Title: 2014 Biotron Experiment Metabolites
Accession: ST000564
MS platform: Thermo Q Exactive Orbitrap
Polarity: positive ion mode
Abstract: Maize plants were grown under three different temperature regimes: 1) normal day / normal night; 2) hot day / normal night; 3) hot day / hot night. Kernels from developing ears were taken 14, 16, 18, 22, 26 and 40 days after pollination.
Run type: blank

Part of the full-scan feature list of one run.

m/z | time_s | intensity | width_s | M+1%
137.060 | 75 | 1.1e5 | 4 | -
270.191 | 75 | 2.2e5 | 5 | -
196.155 | 75 | 2.1e5 | 5 | -
257.180 | 75 | 1.9e5 | 5 | -
155.071 | 75 | 1.8e5 | 9 | -
184.097 | 75 | 1.7e5 | 5 | -
171.102 | 75 | 1.7e5 | 6 | -
350.187 | 75 | 1.5e5 | 4 | -
215.996 | 75 | 1.5e5 | 8 | -
321.152 | 75 | 1.1e5 | 3 | -
240.121 | 75 | 1.1e5 | 6 | -
185.129 | 75 | 2.0e5 | 6 | -
213.114 | 75 | 2.0e5 | 5 | -
176.144 | 75 | 1.9e5 | 5 | -
184.061 | 75 | 1.8e5 | 6 | -
275.147 | 75 | 1.6e5 | 4 | -
245.186 | 75 | 1.5e5 | 4 | -
164.119 | 75 | 1.4e5 | 4 | -
169.123 | 75 | 1.4e5 | 10 | -
129.103 | 75 | 1.4e5 | 5 | -
212.165 | 75 | 1.4e5 | 9 | -
154.086 | 75 | 1.3e5 | 7 | -
186.149 | 75 | 1.2e5 | 4 | -
214.108 | 75 | 1.2e5 | 7 | -
289.249 | 75 | 1.1e5 | 2 | -
182.082 | 75 | 1.0e5 | 5 | -
303.142 | 75 | 9.8e4 | 2 | -
135.542 | 76 | 2.0e5 | 3 | -
112.520 | 76 | 2.0e5 | 5 | -
90.006 | 76 | 2.0e5 | 7 | -
166.098 | 76 | 1.9e5 | 6 | -
257.022 | 76 | 1.7e5 | 6 | -
457.278 | 76 | 1.7e5 | 5 | -
107.542 | 76 | 1.7e5 | 3 | -
120.066 | 76 | 1.6e5 | 4 | -
144.081 | 76 | 1.6e5 | 8 | -
229.144 | 76 | 1.6e5 | 6 | -
257.100 | 76 | 1.5e5 | 6 | -
151.076 | 76 | 1.3e5 | 6 | -
228.160 | 76 | 1.3e5 | 6 | -
222.149 | 76 | 1.2e5 | 4 | -
120.081 | 76 | 1.2e5 | 4 | -
229.155 | 76 | 1.2e5 | 4 | -
156.139 | 76 | 1.1e5 | 5 | -
164.144 | 76 | 1.0e5 | 1 | -
112.040 | 76 | 1.0e5 | 9 | -
129.066 | 76 | 9.9e4 | 6 | -
167.070 | 76 | 9.0e4 | 4 | -
97.066 | 76 | 8.9e4 | 4 | -
233.070 | 76 | 2.2e5 | 4 | -
174.149 | 76 | 2.1e5 | 6 | -
245.100 | 76 | 2.1e5 | 4 | -
149.024 | 76 | 2.0e5 | 5 | -
103.095 | 76 | 2.0e5 | 9 | -
189.124 | 76 | 1.9e5 | 6 | -
230.140 | 76 | 1.9e5 | 5 | -
392.227 | 76 | 1.8e5 | 3 | -
231.171 | 76 | 1.8e5 | 5 | -
275.110 | 76 | 1.6e5 | 4 | -
196.094 | 76 | 1.6e5 | 6 | -
145.538 | 76 | 1.5e5 | 2 | -
199.072 | 76 | 1.5e5 | 2 | -
177.139 | 76 | 1.5e5 | 6 | -
138.092 | 76 | 1.5e5 | 6 | -
125.108 | 76 | 1.5e5 | 5 | -
247.115 | 76 | 1.5e5 | 4 | -
175.123 | 76 | 1.4e5 | 6 | -
291.142 | 76 | 1.4e5 | 1 | -
231.124 | 76 | 1.4e5 | 4 | -
207.124 | 76 | 1.4e5 | 4 | -
319.136 | 76 | 1.3e5 | 3 | -
178.134 | 76 | 1.2e5 | 4 | -
356.708 | 76 | 1.2e5 | 3 | -
327.201 | 76 | 1.2e5 | 3 | -
85.066 | 76 | 1.1e5 | 4 | -
177.113 | 76 | 1.1e5 | 4 | -
165.091 | 76 | 1.1e5 | 6 | -
168.102 | 76 | 2.0e5 | 7 | -
125.060 | 76 | 1.9e5 | 14 | -
218.139 | 76 | 1.8e5 | 8 | -
116.547 | 76 | 1.8e5 | 5 | -
157.554 | 76 | 1.8e5 | 2 | -
201.110 | 76 | 1.8e5 | 6 | -
481.263 | 76 | 1.6e5 | 3 | -
459.749 | 76 | 1.6e5 | 3 | -
191.155 | 76 | 1.5e5 | 5 | -
314.217 | 76 | 1.4e5 | 4 | -
182.118 | 76 | 1.3e5 | 6 | -
246.170 | 76 | 1.3e5 | 5 | -
138.039 | 76 | 1.3e5 | 4 | -
240.145 | 76 | 1.3e5 | 3 | -
205.097 | 76 | 1.3e5 | 2 | -
226.165 | 76 | 1.3e5 | 3 | -
199.097 | 76 | 1.2e5 | 5 | -
147.092 | 76 | 1.1e5 | 4 | -
191.128 | 76 | 1.1e5 | 4 | -
237.079 | 76 | 1.1e5 | 4 | -
247.047 | 76 | 1.1e5 | 2 | -
225.149 | 76 | 1.0e5 | 4 | -
148.112 | 77 | 1.8e5 | 5 | -
